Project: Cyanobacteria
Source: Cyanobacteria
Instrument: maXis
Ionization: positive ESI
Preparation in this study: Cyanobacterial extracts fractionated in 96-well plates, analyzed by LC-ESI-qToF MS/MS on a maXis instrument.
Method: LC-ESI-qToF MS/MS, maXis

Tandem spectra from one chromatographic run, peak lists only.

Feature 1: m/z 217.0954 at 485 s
{"MZ": [121.040,128.950,131.962,143.966,161.096,170.077,176.974,177.968,181.990,182.052,185.099,192.999,199.071,205.143,207.187,215.087,215.124], "int": [5000,4599,4201,4599,3199,3699,4201,3901,4599,5201,3600,3901,3500,3699,5398,10000,6799]}

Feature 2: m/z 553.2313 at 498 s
{"MZ": [226.949,227.162,239.964,265.964,303.155,304.945,308.889,329.211,350.911,350.948,419.175,425.277,465.254,468.294,471.850,511.279,513.343,525.431,550.492,550.612,551.244,551.353,551.702], "int": [2111,2161,2211,4723,1910,1910,2663,2512,1809,1960,2010,2061,1910,1910,1859,1859,1809,1960,1910,1357,2564,10000,2262]}

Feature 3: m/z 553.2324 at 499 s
{"MZ": [133.977,135.000,221.074,260.114,265.972,285.107,287.197,288.199,288.926,327.177,333.337,348.871,349.879,357.210,392.861,406.176,419.188,420.178,434.890,450.358,460.778,469.203,471.214,495.760,526.389,537.402,550.622,551.349], "int": [1680,1959,1720,1680,1799,1640,1840,2280,1279,1480,1640,1520,1399,1559,1799,1880,2600,1520,1520,1480,1680,1599,1799,1959,1520,1360,1399,10000]}

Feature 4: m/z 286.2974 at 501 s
{"MZ": [103.965,109.117,123.117,129.095,147.078,147.994,150.133,163.117,167.143,184.887,189.163,209.113,215.899,218.922,260.034,264.025,267.221,268.005,268.305,276.097,284.297,284.336], "int": [3214,3071,2357,3143,2500,3641,2928,3000,2857,3357,3071,5214,4072,2571,2571,3500,2500,3641,3428,2571,10000,2071]}

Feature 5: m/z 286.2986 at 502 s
{"MZ": [139.112,144.105,161.133,163.094,190.136,220.943,239.150,252.125,268.292,271.273,284.199,284.294], "int": [2380,1667,1905,1856,2143,1763,1952,2524,1763,1905,1763,10000]}

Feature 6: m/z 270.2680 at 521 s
{"MZ": [111.117,137.136,140.107,141.958,155.112,160.135,172.173,185.121,186.950,200.881,225.216,226.230,229.068,251.198], "int": [7921,9247,8681,8681,10000,7735,7921,6982,6792,7168,8115,7355,7168,7921]}

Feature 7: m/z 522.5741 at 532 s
{"MZ": [202.110,233.106,256.263,270.291,298.174,298.927,298.989,319.120,386.183,453.946,454.956,456.839,457.247,507.402,519.321,519.820,520.323,520.521,520.575], "int": [9343,6556,8686,6065,10000,5736,8852,6556,6556,6227,6227,7704,7704,5736,6065,8029,6718,7213,6394]}

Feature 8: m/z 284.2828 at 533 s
{"MZ": [87.861,102.091,115.079,132.090,133.090,149.093,155.102,158.151,173.138,194.082,204.870,213.889,216.921,219.099,224.139,239.871,257.230,261.902,265.257,265.814,267.202,269.232,271.973,273.142,282.183,282.278], "int": [5647,10000,4588,5173,5997,4233,5412,5173,4588,4588,4351,4116,8116,4588,4938,4703,5997,4468,4588,5647,4116,5647,5647,5412,4233,6117]}

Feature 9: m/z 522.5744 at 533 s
{"MZ": [99.049,139.014,184.896,213.014,226.954,270.314,293.031,306.274,341.262,377.781,388.841,390.860,421.231,454.854,462.296,471.422,485.782,493.016,499.685,501.738,519.367,520.596,520.824], "int": [9327,6829,7329,6497,8831,7998,7830,5833,6165,9663,10000,6165,8831,5833,7498,5996,6665,5996,7498,7998,6497,7830,5996]}

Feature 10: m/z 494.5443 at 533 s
{"MZ": [140.985,158.961,215.140,226.947,242.290,286.839,288.918,296.925,345.899,356.905,362.936,382.850,491.310,491.356,492.389,492.548], "int": [5000,5833,5833,4643,6548,4762,10000,4286,5119,4762,4524,4405,4524,4762,5714,4643]}

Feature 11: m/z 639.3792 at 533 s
{"MZ": [158.963,165.014,197.977,211.136,226.940,226.988,283.227,288.931,293.202,331.157,349.120,368.730,371.172,374.015,385.230,398.909,479.280,508.143,557.293,570.332,576.857,621.387,623.870,636.913,637.387,637.722], "int": [4054,3604,3333,3333,4054,4054,3242,10000,3333,4504,3242,3692,3784,3422,4054,3422,5046,3242,4504,4593,3242,3875,3513,3422,3692,3875]}

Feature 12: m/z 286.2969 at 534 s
{"MZ": [129.113,145.103,159.114,171.116,187.149,187.168,191.178,197.121,225.090,254.139,265.249,268.302,284.071,284.292], "int": [2011,2067,1844,3519,2570,2514,2290,2234,2738,2234,2850,3743,3127,10000]}

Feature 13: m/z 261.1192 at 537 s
{"MZ": [129.983,171.101,174.116,229.125,258.277,258.777,259.078,259.116,259.282], "int": [3391,4322,3730,3899,4661,4153,7287,10000,7287]}

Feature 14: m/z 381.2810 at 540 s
{"MZ": [109.103,139.117,158.015,158.957,158.995,159.970,184.882,239.187,271.168,273.027,293.903,311.257,334.813,337.232,377.015,379.074,379.206], "int": [10000,3912,3803,4240,5217,4455,5106,5545,4131,4131,4783,4348,4020,4348,4566,4455,3152]}

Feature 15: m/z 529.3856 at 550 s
{"MZ": [144.985,219.004,226.955,249.122,256.987,281.908,329.062,333.256,338.274,392.245,395.262,416.269,426.302,455.762,485.258,513.760,525.305,526.288,526.388,526.605,527.277,527.420], "int": [4431,4555,5569,4683,7722,4935,4683,5569,5315,4683,5315,5694,5442,9111,4810,5569,3796,10000,5062,10000,3924,6329]}

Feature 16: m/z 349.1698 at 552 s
{"MZ": [151.087,274.888,311.131,318.156,328.871,347.099,347.166], "int": [4567,5059,4319,7037,5926,6298,10000]}

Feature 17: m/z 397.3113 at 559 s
{"MZ": [101.885,133.096,158.965,176.033,177.976,193.048,199.093,205.106,222.907,292.298,313.135,315.150,319.062,367.190,378.353,378.849,394.220,395.168,395.255,395.311], "int": [4890,4456,3914,5762,4348,4130,6088,4348,4456,4130,4022,5110,4784,4566,4240,4348,10000,3804,6198,4456]}

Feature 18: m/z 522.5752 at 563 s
{"MZ": [173.077,215.081,226.956,235.916,242.281,252.872,270.314,271.314,293.859,320.864,323.171,323.228,332.842,347.844,386.249,388.849,397.839,411.750,431.157,441.313,456.774,456.836,485.292,485.789,519.170,519.284,519.315,520.580], "int": [2867,3089,2941,3897,4192,3530,5882,3308,2793,2793,3236,2941,3677,2867,3015,4337,3015,2867,3308,3677,2793,3456,5296,3089,2941,3308,2941,10000]}

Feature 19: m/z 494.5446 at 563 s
{"MZ": [147.078,158.045,197.118,226.954,243.292,255.295,268.305,287.200,288.925,289.926,295.800,308.143,325.228,362.925,409.153,412.061,437.227,446.143,451.121,469.090,490.821,491.240,491.394,492.550], "int": [7597,7797,8200,8400,8001,7198,8799,7597,8200,7198,8400,7198,8599,9197,8001,8599,6201,6999,10000,7198,7198,7198,7198,6800]}

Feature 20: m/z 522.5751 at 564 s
{"MZ": [129.987,162.911,184.897,199.065,221.139,227.194,234.177,244.099,254.907,269.296,270.314,271.317,288.925,298.159,327.206,387.019,389.851,412.032,438.948,485.293,485.806,495.828,503.320,514.518,520.231,520.323,520.359,520.582], "int": [6303,5342,6030,5752,5616,5479,5616,6713,4795,5342,8222,6030,5205,6030,5342,5889,5068,5205,5342,6440,5342,6713,6987,5342,6577,10000,5752,9590]}

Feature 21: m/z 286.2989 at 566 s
{"MZ": [146.073,158.013,175.036,188.059,191.010,220.929,222.865,241.046,265.178,268.298,284.165,284.288,284.333], "int": [6887,8853,8853,9186,7377,7544,5902,6397,7049,7215,10000,9186,7049]}

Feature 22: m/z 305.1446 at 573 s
{"MZ": [181.037,182.968,239.103,253.759,262.146,266.148,281.067,283.900,303.123,303.154], "int": [3761,2992,5472,3249,3077,3848,3848,4189,10000,8552]}

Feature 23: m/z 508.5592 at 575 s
{"MZ": [155.069,158.962,191.106,247.203,259.122,270.317,283.210,286.323,287.159,304.896,304.972,306.899,318.796,361.147,373.818,378.132,385.229,439.153,441.237,441.781,443.997,460.798,506.326], "int": [5585,6616,6174,5295,5880,6616,5732,10000,6469,5880,6174,5880,6322,5147,7205,5585,7205,7058,5880,6027,6616,5295,6174]}

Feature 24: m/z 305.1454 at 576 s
{"MZ": [90.974,113.059,229.196,233.000,236.981,249.220,303.108,303.157], "int": [4600,5521,5751,5521,4025,4713,10000,4140]}

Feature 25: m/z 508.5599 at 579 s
{"MZ": [143.861,158.962,173.082,210.043,226.942,239.112,258.271,270.317,287.145,288.912,302.789,306.890,356.912,371.162,375.929,389.168,445.146,459.189,465.055,491.530,506.281,506.390,506.569,506.818], "int": [5771,4745,7307,5386,10000,5127,4487,6667,5000,6154,5127,5127,5640,6281,5000,6412,5899,4487,5899,4873,7562,4232,3846,5000]}

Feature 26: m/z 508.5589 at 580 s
{"MZ": [127.036,135.118,153.127,226.952,233.076,256.298,257.102,265.963,282.320,305.139,306.904,307.972,342.409,352.407,379.035,423.230,437.237,442.881,467.096,469.280,485.798,505.328,505.525,506.335], "int": [4268,5505,4045,10000,5281,4384,4158,5844,4045,4946,8201,4045,4268,7415,5844,3933,4384,3033,5170,6406,4158,4268,3933,4045]}

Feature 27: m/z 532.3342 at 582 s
{"MZ": [177.109,209.038,226.958,253.138,276.155,298.177,303.140,347.169,362.924,363.170,386.378,395.726,397.006,403.157,403.236,439.262,472.376,495.329,497.342,521.363,521.882,529.313,529.817,529.864,529.902,530.304,530.378,530.528], "int": [5697,4624,6235,3979,6449,4299,5052,3979,4624,4838,5483,5265,4624,5052,4192,4299,5159,4406,9248,4513,5159,9889,7633,6449,5265,10000,9889,4406]}

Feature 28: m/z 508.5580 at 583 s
{"MZ": [114.959,117.094,133.096,141.164,155.097,200.089,227.132,232.132,254.143,276.898,289.136,290.176,295.191,315.387,373.207,373.722,374.889,377.738,403.153,421.214,421.251,423.239,428.673,449.842,481.815,505.185,506.287,506.577], "int": [4878,5122,5733,5977,5490,5000,7075,7930,6584,6463,5977,6584,4878,5855,5977,5122,7318,6953,5977,6341,8416,5122,4878,7561,5122,5490,5365,10000]}

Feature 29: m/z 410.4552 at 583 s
{"MZ": [155.052,176.993,193.115,282.313,317.312,329.247,346.210,372.158,408.184], "int": [10000,6731,7885,7885,8269,9231,6731,7115,7692]}

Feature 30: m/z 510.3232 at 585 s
{"MZ": [97.072,111.047,183.219,200.867,205.163,225.111,261.137,283.793,332.919,347.325,347.771,373.218,375.938,403.241,433.260,443.155,446.093,453.795,470.812,471.110,475.323,499.351,507.329,507.384,507.806,507.877,508.334,508.582], "int": [662,941,889,645,697,645,836,801,801,679,993,679,784,714,732,749,679,662,714,871,714,993,3240,749,1394,749,993,10000]}

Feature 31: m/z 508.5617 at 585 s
{"MZ": [131.072,158.968,226.952,240.160,256.298,303.112,303.941,304.969,306.905,319.130,351.205,369.934,371.155,385.178,416.790,421.345,421.868,424.161,441.380,442.192,449.243,463.246,463.280,482.265,490.553,505.315], "int": [9154,8471,5254,6100,6779,6949,7625,7456,6441,6441,9154,6949,5761,6610,7456,10000,8809,6949,6441,6272,7287,6272,9662,9493,5930,6272]}

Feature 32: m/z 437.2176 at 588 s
{"MZ": [140.067,149.022,185.893,209.038,217.106,252.875,257.105,295.157,301.175,320.856,393.745,402.817,404.272,434.205,435.236], "int": [7803,10000,7603,7403,9199,7002,7002,8999,8604,9600,9399,7002,10000,5601,8404]}

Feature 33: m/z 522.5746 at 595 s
{"MZ": [122.096,184.888,252.879,254.145,267.181,270.316,306.894,320.863,344.940,353.210,360.406,361.208,362.942,382.172,385.889,434.138,446.433,461.020,463.258,479.384,481.351,482.365,488.324,490.675,503.356,519.323,520.271,520.585], "int": [4207,9904,3831,4393,4207,3552,4018,4113,3831,4486,3552,3645,4300,4393,3552,3924,3645,4207,3458,5048,3831,3738,4486,3645,4207,4207,3831,10000]}

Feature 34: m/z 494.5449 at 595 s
{"MZ": [184.890,226.946,242.281,251.168,261.785,265.129,270.314,288.922,350.802,390.249,454.802,455.316,463.271,479.244,489.798,491.307,492.301,492.550], "int": [6507,5079,6346,5712,6346,5712,5870,8569,6346,6031,5712,7144,6665,5555,6822,10000,8096,5236]}

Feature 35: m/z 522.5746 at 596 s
{"MZ": [117.064,174.158,184.886,224.884,247.176,270.320,284.172,334.868,339.139,385.893,387.091,388.853,453.878,456.264,456.838,457.153,458.107,483.222,486.793,488.333,505.252,513.012,515.287,519.815,520.325,520.583,520.696,520.832], "int": [2528,2247,3484,2303,2528,5899,2922,2472,2359,2753,2416,4606,2472,3146,2753,2359,2697,2247,3146,3146,2359,2247,2416,3314,2359,10000,2753,2247]}

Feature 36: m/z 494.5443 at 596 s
{"MZ": [133.085,158.963,171.064,220.935,226.888,226.954,238.246,242.275,267.188,270.278,270.313,288.923,289.921,356.900,362.941,397.295,403.792,409.146,451.210,454.777,463.263,490.852,491.156,491.198,491.295,491.527,492.312,492.547], "int": [8768,6616,5537,5384,6463,6000,5537,7232,6153,7537,7384,5384,5537,6616,8153,6305,6616,5537,7537,5847,6000,8153,7232,6000,5690,5690,4924,10000]}

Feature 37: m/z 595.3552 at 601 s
{"MZ": [120.988,122.095,155.059,158.962,185.077,185.897,188.032,215.087,226.951,252.876,253.872,311.278,320.686,320.869,323.117,347.169,388.850,393.046,453.916,482.752,483.813,524.823,525.291,534.605,547.277,587.401,593.357,593.442], "int": [2406,10000,2299,2140,1979,2941,1925,2031,2246,2140,1979,2085,2727,3422,2085,2192,2140,2031,2246,2460,2085,1979,3636,2299,3636,2353,2406,2085]}

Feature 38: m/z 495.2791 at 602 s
{"MZ": [108.080,129.083,158.961,185.044,203.124,226.951,239.153,254.136,268.297,281.100,294.938,325.070,362.929,395.473,407.867,430.920,447.325,460.265,460.803,463.271,463.764,474.026,474.420,475.331,486.395,487.484,493.282,493.771], "int": [1132,1321,2241,1062,1298,10000,991,1037,1062,1180,1581,991,2949,1037,1321,1533,1109,1368,1109,1155,1345,1109,1227,1109,1132,1132,1581,1132]}

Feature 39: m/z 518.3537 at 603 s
{"MZ": [226.955,239.150,243.938,250.113,270.316,305.130,313.851,361.188,362.200,362.927,373.241,394.796,451.372,452.077,452.381,453.377,473.319,473.389,474.318,481.381,485.798,499.359,500.325,504.322,515.382,515.785,515.856,516.404], "int": [3850,2512,2781,2192,4331,7222,2192,8022,4492,2032,2300,2085,6738,2139,6416,2300,10000,2085,3369,2460,2139,2354,1979,2032,2192,2032,2246,2192]}

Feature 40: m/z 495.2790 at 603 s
{"MZ": [137.983,173.155,185.079,226.951,228.125,242.282,256.971,271.309,311.186,345.898,357.901,360.330,361.200,362.930,380.862,419.304,419.879,453.826,454.522,463.301,474.021,474.281,481.490,492.299,492.544,492.802,493.239,493.318], "int": [1197,1223,1462,10000,1144,1676,1356,1091,1117,1064,1170,1197,1197,2208,1091,1117,1277,1436,1223,1542,1330,1197,1144,1676,1782,1330,1968,1516]}

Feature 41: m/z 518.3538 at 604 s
{"MZ": [129.982,226.955,252.871,259.119,291.095,308.150,320.126,339.245,343.135,361.188,372.168,389.471,430.264,431.000,445.230,451.374,452.380,473.323,477.281,485.285,500.244,504.320,515.245,515.351,516.354,516.504], "int": [3135,6611,3220,3728,3982,3645,3052,2966,3220,5000,3645,3052,3645,3135,2966,10000,5679,4321,3052,5171,2966,3645,4407,4915,6187,5762]}

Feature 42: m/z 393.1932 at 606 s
{"MZ": [149.021,158.966,191.069,261.153,323.183,323.903,339.394,376.248,391.215], "int": [5796,7534,6088,5218,6088,5218,5796,5507,10000]}

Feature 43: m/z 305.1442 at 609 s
{"MZ": [82.027,158.965,207.002,238.906,283.186,299.884,303.106], "int": [1933,2706,2706,4640,2429,2044,10000]}

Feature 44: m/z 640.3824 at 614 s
{"MZ": [157.058,158.961,171.059,177.159,184.885,221.097,226.946,228.149,265.972,283.260,284.262,296.194,302.187,431.914,438.974,439.145,441.768,451.362,469.913,502.874,503.048,509.138,540.889,553.290,569.318,597.502,636.936,637.404], "int": [6964,7144,10000,7317,7497,6964,7856,6964,7144,9820,8036,6248,9641,7677,8928,7677,8036,6605,6605,6964,9461,6964,6605,7144,8748,8216,6428,7497]}

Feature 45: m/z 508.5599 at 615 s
{"MZ": [158.963,171.958,175.049,176.976,177.113,184.892,207.934,226.948,230.113,237.006,256.308,265.959,306.898,327.194,351.212,359.881,381.203,427.281,434.220,441.760,442.295,442.868,449.925,471.796,473.449,496.325,506.315,506.369], "int": [4395,4395,4395,6452,4020,4115,4206,10000,4486,4486,4206,5514,4769,4580,4486,4395,4395,4020,4486,4395,6263,7383,4115,4674,4020,6452,3926,6452]}

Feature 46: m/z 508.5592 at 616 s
{"MZ": [127.143,226.948,256.267,256.291,265.958,271.076,295.047,301.084,306.897,308.891,309.104,316.798,318.166,362.301,371.159,372.226,373.205,419.833,427.288,437.247,438.236,441.245,449.824,465.204,465.239,483.365,492.550,505.376], "int": [4387,4490,10000,4082,6123,5510,4387,4184,7655,5000,4184,4287,4082,4901,4082,4287,5000,4594,4082,5613,4693,4693,4490,4082,4490,4082,4594,4901]}

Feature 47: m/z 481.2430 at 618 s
{"MZ": [122.104,128.954,158.960,210.118,217.111,265.164,289.098,305.156,330.811,361.154,419.230,441.289,478.155,479.208,479.250], "int": [5060,4702,5181,6028,7591,6749,5302,4581,5423,5786,4581,10000,5181,4581,6991]}

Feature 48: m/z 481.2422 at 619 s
{"MZ": [149.018,152.958,155.074,189.123,191.090,199.169,217.100,232.226,254.273,276.173,287.065,291.231,311.700,398.149,412.223,441.330,462.544,478.278], "int": [4731,7162,7568,5133,4863,5812,5000,7974,4863,6351,5269,4863,6487,5539,7432,5675,4731,10000]}

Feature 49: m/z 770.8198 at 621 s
{"MZ": [158.962,175.801,226.953,227.958,229.245,256.959,265.961,302.192,326.073,355.178,357.895,362.927,365.134,367.069,368.363,371.264,430.911,498.907,500.912,566.898,605.925,631.818,634.891,698.952,701.416,702.860,707.497,733.477], "int": [1724,1201,10000,2793,1149,1149,1227,1566,1515,1018,1018,3994,1175,1018,1201,1044,2194,2610,1071,3420,1071,2559,3733,1122,1410,4465,1122,1254]}

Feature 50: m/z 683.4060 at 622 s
{"MZ": [129.990,135.009,158.965,176.025,199.091,209.030,226.947,227.090,233.916,243.941,252.897,255.939,263.150,283.254,287.949,320.868,325.354,329.243,340.901,362.913,436.190,441.301,516.350,611.370,617.374,619.443,679.514,681.446], "int": [5066,7065,6933,5334,6266,5734,7997,7869,7065,6002,5202,5866,4934,7733,5866,5334,5334,5334,4934,7333,5866,5734,6266,5602,5334,5066,5734,10000]}

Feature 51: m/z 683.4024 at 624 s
{"MZ": [151.029,158.961,225.015,226.950,228.104,269.209,271.159,317.305,388.840,430.918,451.172,469.918,480.736,497.324,506.850,511.854,515.874,543.944,547.147,566.897,570.858,585.271,597.327,613.339,614.346,617.858,680.689,681.424], "int": [4332,10000,5223,8996,4891,4111,5332,4445,4223,4445,4223,4332,5332,5555,5000,4332,8664,5445,4891,5332,5223,4445,4777,4668,7668,4445,5109,5668]}
